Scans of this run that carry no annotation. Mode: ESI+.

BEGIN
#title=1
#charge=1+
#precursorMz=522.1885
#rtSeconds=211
m/z	Height
279.081	67
295.108	116
323.107	56
339.104	86
353.120	63
367.092	162
368.097	99
369.113	74
399.119	1000
400.122	260
END

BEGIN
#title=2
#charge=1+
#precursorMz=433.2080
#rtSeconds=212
m/z	Height
83.051	58
111.045	194
129.056	31
155.070	1000
156.074	111
173.081	229
217.111	136
331.081	191
389.187	71
433.208	376
END

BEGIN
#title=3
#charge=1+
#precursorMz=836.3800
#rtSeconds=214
m/z	Height
166.088	153
204.066	1000
205.071	211
317.150	827
318.153	363
357.147	92
458.215	101
527.280	612
528.287	126
529.301	208
END

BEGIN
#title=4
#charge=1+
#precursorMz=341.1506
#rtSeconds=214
m/z	Height
117.035	22
123.119	25
136.062	126
145.028	227
146.034	24
148.078	44
177.033	36
177.055	1000
178.058	133
194.084	30
END

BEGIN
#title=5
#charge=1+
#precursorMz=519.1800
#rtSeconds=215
m/z	Height
85.030	86
89.061	77
105.071	71
227.056	198
271.046	635
272.168	153
289.057	252
290.091	80
475.203	78
519.182	1000
END

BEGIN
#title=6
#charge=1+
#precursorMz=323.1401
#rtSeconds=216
m/z	Height
81.071	54
123.119	61
143.096	51
144.083	414
145.030	57
145.086	62
161.108	116
163.039	1000
164.042	124
202.111	63
END

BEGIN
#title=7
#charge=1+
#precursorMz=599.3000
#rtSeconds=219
m/z	Height
76.022	176
147.044	113
162.022	320
179.048	569
233.059	105
257.194	81
275.201	229
308.091	121
515.209	174
599.304	1000
END

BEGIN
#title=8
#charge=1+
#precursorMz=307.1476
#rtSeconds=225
m/z	Height
103.040	50
119.050	31
123.118	65
127.040	50
140.072	88
141.018	139
144.081	97
147.044	1000
148.049	122
307.152	412
END

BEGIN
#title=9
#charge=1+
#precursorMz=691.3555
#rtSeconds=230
m/z	Height
105.071	44
131.087	45
133.101	59
147.118	41
257.190	92
275.200	631
276.204	144
293.211	86
349.237	1000
350.240	257
END

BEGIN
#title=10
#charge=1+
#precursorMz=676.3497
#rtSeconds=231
m/z	Height
170.100	499
231.047	106
272.119	328
273.126	138
277.217	133
409.258	95
426.276	181
511.294	113
529.295	1000
530.297	388
END

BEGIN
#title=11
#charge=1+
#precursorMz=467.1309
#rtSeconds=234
m/z	Height
81.071	25
99.045	23
123.118	29
147.118	23
159.118	22
288.212	19
467.129	1000
END

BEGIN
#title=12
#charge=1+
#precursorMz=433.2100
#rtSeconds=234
m/z	Height
83.050	77
111.045	150
123.118	65
127.040	80
155.070	1000
156.076	101
173.081	191
217.111	96
389.186	72
433.207	339
END

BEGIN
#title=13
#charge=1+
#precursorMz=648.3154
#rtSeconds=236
m/z	Height
162.022	232
179.049	294
231.043	178
233.059	244
380.224	194
483.252	314
501.263	1000
502.266	338
503.198	392
573.284	207
END

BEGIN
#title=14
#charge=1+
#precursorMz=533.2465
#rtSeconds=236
m/z	Height
86.098	112
104.107	624
134.984	88
147.046	85
184.073	743
185.079	89
287.055	551
421.256	1000
422.261	277
439.275	75
END

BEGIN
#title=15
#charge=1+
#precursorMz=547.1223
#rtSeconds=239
m/z	Height
147.046	105
184.073	226
187.040	137
201.052	178
218.058	121
275.206	41
352.056	533
353.060	181
367.252	85
547.121	1000
END

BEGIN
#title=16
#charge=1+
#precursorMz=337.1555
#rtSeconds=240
m/z	Height
81.071	108
93.071	32
95.087	44
101.061	32
123.118	54
145.028	371
177.055	1000
178.060	129
202.110	52
307.098	44
END

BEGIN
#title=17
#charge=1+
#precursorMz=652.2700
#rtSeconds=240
m/z	Height
168.086	158
291.196	161
348.199	202
366.210	193
402.185	317
469.245	158
505.213	1000
506.217	344
507.210	353
525.258	172
END

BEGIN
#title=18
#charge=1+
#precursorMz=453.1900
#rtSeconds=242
m/z	Height
81.071	34
84.082	26
123.118	36
235.230	21
326.347	20
366.306	20
409.262	31
413.268	34
422.801	20
453.188	1000
END

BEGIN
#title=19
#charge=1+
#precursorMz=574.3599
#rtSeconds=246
m/z	Height
81.071	78
95.087	105
105.071	34
109.102	39
257.194	64
275.200	358
276.208	78
293.216	74
349.237	1000
350.241	274
END

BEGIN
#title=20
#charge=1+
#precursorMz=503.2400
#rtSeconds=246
m/z	Height
81.071	143
85.030	107
105.020	136
133.102	103
134.983	186
203.182	131
333.242	189
391.245	1000
392.249	354
503.247	351
END

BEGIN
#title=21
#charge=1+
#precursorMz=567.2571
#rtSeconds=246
m/z	Height
81.071	64
86.098	93
95.087	60
184.074	483
219.948	51
269.177	93
372.773	58
428.136	54
567.259	1000
END

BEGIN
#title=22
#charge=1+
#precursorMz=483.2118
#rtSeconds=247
m/z	Height
81.071	36
107.087	30
134.982	162
275.205	54
315.198	42
371.174	38
371.219	1000
372.223	286
373.232	33
483.211	261
END

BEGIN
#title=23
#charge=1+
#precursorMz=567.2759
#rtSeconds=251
m/z	Height
147.044	72
179.073	37
270.057	29
315.050	100
316.057	42
331.081	1000
405.232	13
567.276	581
END

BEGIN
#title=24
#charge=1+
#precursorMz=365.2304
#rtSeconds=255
m/z	Height
81.071	25
126.053	91
185.099	53
202.110	24
240.232	61
262.214	64
275.206	30
307.272	121
308.279	26
365.231	1000
END

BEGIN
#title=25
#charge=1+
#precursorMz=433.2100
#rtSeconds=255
m/z	Height
83.050	75
111.046	152
127.077	56
129.056	46
155.070	1000
156.074	105
173.081	205
217.107	137
389.183	59
433.206	302
END

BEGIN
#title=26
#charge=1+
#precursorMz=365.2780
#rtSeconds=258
m/z	Height
126.053	916
127.056	55
240.232	541
241.235	114
262.214	808
263.217	160
307.239	54
307.272	1000
308.275	251
319.148	40
END

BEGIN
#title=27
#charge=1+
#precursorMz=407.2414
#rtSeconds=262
m/z	Height
81.071	47
87.045	33
109.103	30
119.087	31
123.118	58
139.052	157
145.102	33
155.072	33
398.458	30
407.240	1000
END

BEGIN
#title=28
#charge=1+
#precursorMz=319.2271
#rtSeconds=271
m/z	Height
81.070	934
95.086	861
109.102	731
113.060	824
123.117	675
135.117	900
149.133	797
243.210	634
301.216	1000
319.232	625
END

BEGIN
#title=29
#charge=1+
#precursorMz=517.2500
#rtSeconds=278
m/z	Height
119.087	25
134.982	134
147.046	56
277.218	28
349.242	65
405.212	44
405.261	1000
406.264	321
423.278	47
517.253	279
END

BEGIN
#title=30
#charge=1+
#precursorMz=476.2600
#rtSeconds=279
m/z	Height
81.034	48
111.046	33
129.056	40
133.065	1000
134.068	113
151.077	41
169.028	36
279.123	88
297.133	354
298.137	77
END

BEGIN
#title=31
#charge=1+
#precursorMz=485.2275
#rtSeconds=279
m/z	Height
81.071	61
93.071	46
134.982	274
179.145	77
357.245	45
373.235	1000
374.238	284
391.250	48
469.232	220
485.226	275
END

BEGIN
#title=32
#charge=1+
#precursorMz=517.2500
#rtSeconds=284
m/z	Height
86.098	43
134.984	105
147.046	103
184.076	271
209.022	48
405.213	76
405.261	1000
406.264	255
423.278	124
517.253	622
END

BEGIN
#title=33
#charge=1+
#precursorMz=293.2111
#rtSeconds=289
m/z	Height
81.070	1000
83.086	777
93.070	615
107.086	763
119.086	619
133.101	707
151.112	688
275.200	968
277.216	786
293.215	836
END

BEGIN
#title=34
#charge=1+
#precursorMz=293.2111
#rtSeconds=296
m/z	Height
81.070	837
95.086	484
97.102	810
107.086	565
109.101	471
125.096	1000
151.112	471
189.112	752
275.200	957
277.216	728
END

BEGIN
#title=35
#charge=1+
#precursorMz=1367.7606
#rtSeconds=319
m/z	Height
81.070	41
83.086	21
95.086	37
109.102	25
134.982	525
337.273	231
338.276	45
359.256	72
471.248	1000
472.252	201
END

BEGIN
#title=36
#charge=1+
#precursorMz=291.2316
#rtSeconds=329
m/z	Height
79.055	370
81.070	415
93.070	680
95.086	374
107.086	484
109.102	297
121.101	518
135.117	485
149.133	307
291.236	1000
END

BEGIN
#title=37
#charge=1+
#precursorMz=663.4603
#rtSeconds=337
m/z	Height
86.097	16
125.000	8
184.073	198
185.077	20
663.465	1000
END

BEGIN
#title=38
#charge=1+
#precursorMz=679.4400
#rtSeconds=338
m/z	Height
86.097	71
89.060	15
125.000	36
184.073	1000
185.076	47
679.439	863
END

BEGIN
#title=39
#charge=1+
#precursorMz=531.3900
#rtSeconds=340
m/z	Height
89.006	186
115.021	223
119.086	12
143.016	787
144.019	33
161.027	52
329.214	123
330.217	16
447.347	9
531.387	1000
END

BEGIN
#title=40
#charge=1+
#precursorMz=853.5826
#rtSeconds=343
m/z	Height
81.071	24
86.098	9
95.087	20
100.112	40
109.103	15
145.172	39
184.076	78
575.514	23
576.518	20
853.585	1000
END

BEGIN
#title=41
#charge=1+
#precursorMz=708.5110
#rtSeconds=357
m/z	Height
383.140	322
439.203	593
495.266	1000
496.269	433
551.328	469
552.332	235
607.391	430
608.394	254
663.453	339
664.457	214
END

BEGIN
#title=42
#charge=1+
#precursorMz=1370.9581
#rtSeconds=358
m/z	Height
383.141	176
439.203	457
495.266	1000
496.269	474
551.328	500
552.332	281
607.391	447
608.394	283
663.453	571
664.457	441
END

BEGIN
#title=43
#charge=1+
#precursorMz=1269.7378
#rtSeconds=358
m/z	Height
460.224	20
461.232	34
462.236	11
547.270	214
548.273	78
607.291	1000
608.294	395
609.297	38
END

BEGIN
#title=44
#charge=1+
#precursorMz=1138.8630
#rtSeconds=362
m/z	Height
383.141	184
439.203	449
495.266	1000
496.269	341
551.329	505
552.332	225
607.391	516
608.395	235
663.453	628
664.457	311
END

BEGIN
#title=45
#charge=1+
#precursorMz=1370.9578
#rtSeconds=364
m/z	Height
383.141	169
439.203	417
495.266	1000
496.269	297
551.328	573
552.331	198
607.391	579
608.394	230
663.454	878
664.457	417
END

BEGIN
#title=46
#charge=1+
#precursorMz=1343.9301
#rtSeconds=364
m/z	Height
383.140	215
439.204	533
495.266	1000
496.269	463
551.329	500
552.332	262
607.391	621
608.394	347
663.454	828
664.456	640
END

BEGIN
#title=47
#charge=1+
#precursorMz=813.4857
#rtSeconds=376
m/z	Height
81.071	32
86.097	80
89.061	24
95.087	14
104.108	11
125.000	48
184.051	31
184.073	1000
185.077	77
813.490	346
END

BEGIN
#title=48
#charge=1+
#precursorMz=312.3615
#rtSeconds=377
m/z	Height
312.329	112
312.362	1000
END

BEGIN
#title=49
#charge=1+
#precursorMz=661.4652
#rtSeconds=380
m/z	Height
109.102	111
184.073	151
195.102	61
349.199	162
405.224	160
489.355	163
495.266	137
551.326	129
607.387	74
661.464	1000
END

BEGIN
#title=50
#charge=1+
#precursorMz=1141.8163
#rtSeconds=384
m/z	Height
371.136	43
459.997	53
518.665	47
542.294	58
607.369	49
713.328	61
1141.819	1000
END

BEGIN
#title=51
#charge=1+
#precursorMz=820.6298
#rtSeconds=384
m/z	Height
86.098	22
95.087	7
107.087	6
162.958	18
184.073	49
269.250	11
283.263	76
311.298	10
482.309	29
820.627	1000
END

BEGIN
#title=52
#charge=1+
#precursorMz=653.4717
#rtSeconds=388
m/z	Height
81.071	42
93.071	30
95.087	45
109.103	39
317.208	432
318.212	104
337.279	33
373.235	165
374.246	31
653.471	1000
END

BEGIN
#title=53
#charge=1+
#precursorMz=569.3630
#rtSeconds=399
m/z	Height
81.071	25
95.087	21
109.102	34
119.088	24
311.297	22
329.155	202
331.157	21
393.842	19
407.999	20
569.364	1000
END

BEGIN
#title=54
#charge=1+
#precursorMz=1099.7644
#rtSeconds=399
m/z	Height
313.181	109
329.155	112
330.161	13
553.390	120
554.401	17
569.277	38
569.364	1000
570.367	355
571.365	101
946.955	12
END

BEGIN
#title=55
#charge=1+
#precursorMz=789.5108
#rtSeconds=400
m/z	Height
86.098	43
95.087	41
184.073	386
198.975	62
511.288	125
512.303	45
533.273	174
534.278	63
613.492	41
789.511	1000
END

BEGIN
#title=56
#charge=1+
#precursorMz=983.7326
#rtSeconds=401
m/z	Height
187.037	118
263.198	28
313.181	724
314.184	125
315.180	18
453.335	76
454.337	23
553.390	1000
554.393	344
555.393	58
END

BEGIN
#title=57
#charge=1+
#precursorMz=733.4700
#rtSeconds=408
m/z	Height
81.071	272
95.087	201
109.103	116
134.982	1000
184.073	458
283.268	607
599.504	159
621.485	828
622.488	417
623.509	122
END

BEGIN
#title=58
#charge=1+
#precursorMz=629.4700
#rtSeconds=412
m/z	Height
81.071	64
95.087	69
109.103	27
313.280	28
317.208	391
318.212	105
321.330	24
373.235	151
374.242	25
629.473	1000
END

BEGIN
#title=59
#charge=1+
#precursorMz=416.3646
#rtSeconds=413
m/z	Height
122.073	27
150.068	224
151.075	1000
152.079	133
164.083	48
177.091	56
191.107	265
192.110	52
205.122	35
416.365	715
END

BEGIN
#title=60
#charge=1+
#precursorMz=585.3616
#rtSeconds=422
m/z	Height
95.087	78
281.253	84
295.175	78
312.180	87
313.181	982
314.184	202
345.114	41
345.153	1000
346.155	208
347.155	46
END

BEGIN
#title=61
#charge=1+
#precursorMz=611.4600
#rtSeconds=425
m/z	Height
95.087	306
255.236	518
283.239	153
283.268	1000
284.272	208
311.299	387
331.228	432
501.364	703
537.573	155
573.849	147
END

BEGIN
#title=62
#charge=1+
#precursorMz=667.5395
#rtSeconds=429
m/z	Height
109.102	28
240.801	17
255.234	18
265.928	18
283.268	41
311.299	79
312.302	23
667.543	1000
END

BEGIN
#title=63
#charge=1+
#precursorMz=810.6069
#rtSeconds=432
m/z	Height
86.097	20
95.087	10
125.001	11
146.984	12
184.073	167
262.257	15
500.320	25
810.606	1000
END

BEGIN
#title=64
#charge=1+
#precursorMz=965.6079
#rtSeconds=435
m/z	Height
81.072	58
97.030	56
121.102	59
405.144	107
443.839	66
681.364	79
683.370	85
684.375	75
685.389	250
965.611	1000
END

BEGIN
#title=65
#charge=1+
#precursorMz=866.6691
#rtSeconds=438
m/z	Height
95.087	7
112.088	14
158.083	8
184.076	23
500.321	32
510.314	6
686.632	6
704.624	10
843.662	6
866.669	1000
END

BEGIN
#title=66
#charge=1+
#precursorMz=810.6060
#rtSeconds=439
m/z	Height
86.098	77
95.087	16
125.002	56
146.983	17
184.073	655
255.234	29
262.255	16
269.251	15
283.268	35
810.606	1000
END

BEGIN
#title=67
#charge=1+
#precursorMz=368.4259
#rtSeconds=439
m/z	Height
85.102	204
88.077	740
95.087	144
97.102	147
102.093	598
324.326	1000
327.235	304
END

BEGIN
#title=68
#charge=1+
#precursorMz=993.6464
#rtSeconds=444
m/z	Height
97.030	38
243.086	47
405.141	67
521.319	58
522.332	33
683.378	169
684.379	46
713.419	61
714.426	39
993.648	1000
END

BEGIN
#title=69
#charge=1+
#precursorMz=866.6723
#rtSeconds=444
m/z	Height
97.066	8
123.958	7
166.855	7
184.076	31
291.910	7
500.330	31
541.258	8
866.669	1000
END

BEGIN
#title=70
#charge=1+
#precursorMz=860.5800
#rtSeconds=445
m/z	Height
104.994	19
184.075	19
482.313	14
792.384	27
792.596	1000
793.599	639
794.602	102
814.593	10
END

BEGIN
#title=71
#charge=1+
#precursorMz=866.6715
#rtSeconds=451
m/z	Height
75.946	7
87.045	7
110.073	8
157.127	8
184.076	43
313.752	8
500.331	12
704.629	10
792.999	8
866.669	1000
END

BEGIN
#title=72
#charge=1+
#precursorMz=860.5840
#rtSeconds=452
m/z	Height
104.994	28
151.099	18
153.115	16
184.075	46
482.320	29
676.487	16
792.597	1000
793.598	647
794.605	161
814.598	23
END

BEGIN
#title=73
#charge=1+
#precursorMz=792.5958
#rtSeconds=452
m/z	Height
86.097	11
146.982	14
184.074	23
185.042	7
195.003	30
198.974	12
376.317	11
482.309	30
483.312	8
792.596	1000
END

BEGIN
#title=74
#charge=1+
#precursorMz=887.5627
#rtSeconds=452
m/z	Height
184.076	188
533.266	143
548.249	212
549.248	116
593.282	60
607.265	162
608.258	310
609.267	104
827.557	73
887.565	1000
END

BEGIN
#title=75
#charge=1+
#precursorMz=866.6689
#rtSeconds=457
m/z	Height
184.076	67
193.810	12
275.304	13
591.301	14
732.459	13
798.488	13
866.669	1000
END

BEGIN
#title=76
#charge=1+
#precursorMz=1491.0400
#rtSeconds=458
m/z	Height
86.097	212
125.000	54
146.982	329
184.073	1000
597.482	100
721.479	77
780.550	193
781.560	77
782.567	62
804.556	52
END

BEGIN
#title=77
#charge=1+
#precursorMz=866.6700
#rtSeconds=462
m/z	Height
110.072	14
184.076	115
301.986	14
305.289	14
500.320	38
559.437	13
641.522	15
732.482	17
810.745	15
866.668	1000
END

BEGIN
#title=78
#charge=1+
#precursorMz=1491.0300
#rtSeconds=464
m/z	Height
86.097	255
95.086	44
125.000	50
146.982	419
184.073	1000
597.485	107
721.477	90
780.551	173
781.554	93
782.564	46
END

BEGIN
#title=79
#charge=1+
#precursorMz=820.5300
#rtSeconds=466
m/z	Height
86.097	269
125.000	53
146.982	95
162.956	151
184.073	1000
185.077	71
637.479	57
639.498	54
761.460	89
820.526	54
END

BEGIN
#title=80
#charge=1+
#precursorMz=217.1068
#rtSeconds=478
m/z	Height
87.045	629
101.061	265
111.046	319
155.070	817
155.977	234
158.081	1000
172.953	719
173.081	373
190.966	225
217.106	707
END

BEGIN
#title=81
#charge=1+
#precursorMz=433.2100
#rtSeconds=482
m/z	Height
83.050	34
90.978	38
111.046	127
155.070	1000
156.073	118
173.084	194
217.111	131
220.938	61
389.185	52
433.207	326
END

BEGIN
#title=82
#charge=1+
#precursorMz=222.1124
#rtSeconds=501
m/z	Height
119.049	249
132.960	158
155.975	1000
156.985	311
159.969	211
174.996	218
177.956	629
178.123	176
200.972	752
222.116	535
END

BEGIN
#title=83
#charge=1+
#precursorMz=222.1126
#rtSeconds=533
m/z	Height
113.965	158
119.049	395
155.975	1000
156.983	464
159.972	167
174.994	243
177.956	676
178.125	284
200.972	721
222.116	709
END

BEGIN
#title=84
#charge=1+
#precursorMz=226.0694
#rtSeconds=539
m/z	Height
90.977	497
155.060	128
158.081	1000
159.086	100
163.941	80
165.044	159
170.083	176
180.068	115
184.971	68
208.064	148
END

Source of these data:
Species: Zea mays
Mass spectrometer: Q-Exactive
Health: infected
Method: Q-Exactive LC-MS/MS
Data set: 3D-Maize I
